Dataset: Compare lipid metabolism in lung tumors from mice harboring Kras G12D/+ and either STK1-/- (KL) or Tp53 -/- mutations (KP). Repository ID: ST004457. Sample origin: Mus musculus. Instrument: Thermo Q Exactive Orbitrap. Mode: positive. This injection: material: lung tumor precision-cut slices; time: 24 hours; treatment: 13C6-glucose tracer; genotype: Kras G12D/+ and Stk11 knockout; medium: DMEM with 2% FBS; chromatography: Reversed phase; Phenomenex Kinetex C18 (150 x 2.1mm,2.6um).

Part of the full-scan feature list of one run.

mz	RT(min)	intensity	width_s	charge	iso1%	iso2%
800.654	13.91	1.2e6	8	1	48	-
903.785	13.91	1.2e6	13	-	-	-
975.819	13.91	8.9e5	14	-	-	-
634.613	13.92	6.7e6	6	1	38	12
929.757	13.92	6.2e6	14	1	68	-
616.603	13.92	5.1e6	6	1	49	13
652.642	13.92	4.7e6	5	1	45	40
670.611	13.92	3.5e6	6	1	57	24
859.795	13.92	3.1e6	16	-	-	-
942.695	13.92	2.6e6	7	1	61	22
776.652	13.92	1.9e6	7	1	45	-
728.634	13.92	1.5e6	15	1	71	-
658.662	13.92	1.5e6	6	1	40	-
876.647	13.93	1.9e6	6	1	59	-
914.793	13.93	1.7e6	13	-	-	-
660.669	13.93	1.6e6	6	1	41	-
656.655	13.93	1.2e6	6	1	58	-
717.614	13.93	9.8e5	8	1	52	-
852.684	13.94	1.6e6	10	1	61	-
715.607	13.94	1.2e6	7	-	-	-
692.655	13.94	1.1e6	6	1	47	-
684.649	13.94	9.7e5	7	-	-	-
691.597	13.95	3.2e6	5	1	63	17
671.561	13.95	2.1e6	6	1	40	-
930.840	13.95	1.3e6	14	-	-	-
938.818	13.95	1.2e6	16	-	-	-
860.797	13.95	1.0e6	12	-	-	-
860.770	13.96	1.3e6	12	-	-	-
879.820	13.96	8.6e6	29	1	32	-
794.687	13.96	5.4e6	5	1	56	-
834.680	13.96	4.6e6	5	1	56	16
800.707	13.96	2.8e6	5	1	47	25
822.754	13.96	2.1e6	11	-	-	-
714.603	13.96	2.1e6	8	-	-	-
632.635	13.96	1.6e6	6	1	41	-
931.766	13.96	1.6e6	13	1	30	-
693.542	13.96	1.3e6	6	-	-	-
523.472	13.96	1.3e6	11	1	37	-
953.827	13.96	1.1e6	14	-	-	-
668.509	13.96	9.7e5	6	-	-	-
702.567	13.96	9.1e5	6	-	-	-
929.836	13.97	3.5e6	25	-	-	-
945.731	13.97	1.6e6	12	-	-	-
707.583	13.97	1.5e6	5	1	46	37
705.577	13.97	1.3e6	5	1	62	-
830.663	13.97	1.1e6	7	-	-	-
660.629	13.97	1.1e6	6	-	-	-
642.618	13.97	9.6e5	4	1	44	-
938.853	13.97	8.2e5	13	-	-	-
611.540	13.98	7.4e6	5	1	41	13
773.653	13.98	4.1e6	5	1	43	14
918.695	13.99	3.4e6	7	1	71	34
970.785	13.99	3.0e6	22	1	65	-
667.506	13.99	2.1e6	5	-	-	-
667.598	13.99	1.3e6	6	-	-	-
636.558	13.99	1.1e6	6	-	-	-
626.572	14.00	1.1e6	15	1	54	-
633.564	14.00	9.5e5	6	-	-	-
637.562	14.00	9.0e5	2	-	-	-
803.701	14.01	5.1e6	6	1	54	21
591.534	14.01	8.9e5	8	-	-	-
681.618	14.02	7.0e6	5	1	46	12
802.669	14.02	2.4e6	8	1	60	19
685.590	14.03	1.4e6	8	-	-	-
682.580	14.03	8.0e5	9	-	-	-
827.739	14.03	1.8e6	8	-	-	-
853.655	14.05	2.8e6	7	-	-	-
829.745	14.05	2.4e6	9	-	-	-
683.583	14.05	2.0e6	8	1	38	-
831.753	14.06	2.8e6	8	1	48	88
681.577	14.06	1.4e6	8	-	-	-
821.719	14.07	7.5e6	8	1	45	36
825.733	14.07	1.5e6	8	1	65	-
895.697	14.07	1.5e6	10	1	32	35
1653.379	14.07	1.2e6	5	1	45	-
854.658	14.08	1.5e6	9	1	31	-
830.750	14.09	1.3e6	8	-	-	-
636.629	14.09	1.1e6	5	-	-	-
625.623	14.11	2.2e6	6	-	-	-
890.723	14.11	1.8e6	13	-	-	-
1004.790	14.11	1.1e6	5	1	64	-
828.744	14.11	1.1e6	13	-	-	-
1067.644	14.11	8.6e5	10	-	-	-
780.759	14.13	1.2e6	35	-	-	-
644.595	14.14	2.6e6	5	1	51	-
658.577	14.14	2.3e6	6	1	39	-
626.626	14.14	2.1e6	6	1	38	-
608.616	14.14	2.0e6	5	1	34	-
893.732	14.15	2.4e6	11	1	65	-
863.697	14.15	1.2e6	5	1	37	-
891.727	14.15	1.2e6	8	1	48	-
664.587	14.16	6.8e6	6	1	44	-
876.684	14.16	1.4e6	9	-	-	-
647.561	14.16	1.3e6	5	-	-	-
941.742	14.16	1.2e6	5	1	37	-
951.741	14.17	1.2e6	18	-	-	-
782.760	14.18	2.7e6	17	1	52	-
622.578	14.19	4.9e6	6	1	40	12
906.259	14.19	3.1e6	4	1	77	63
575.502	14.19	2.7e6	8	-	-	-
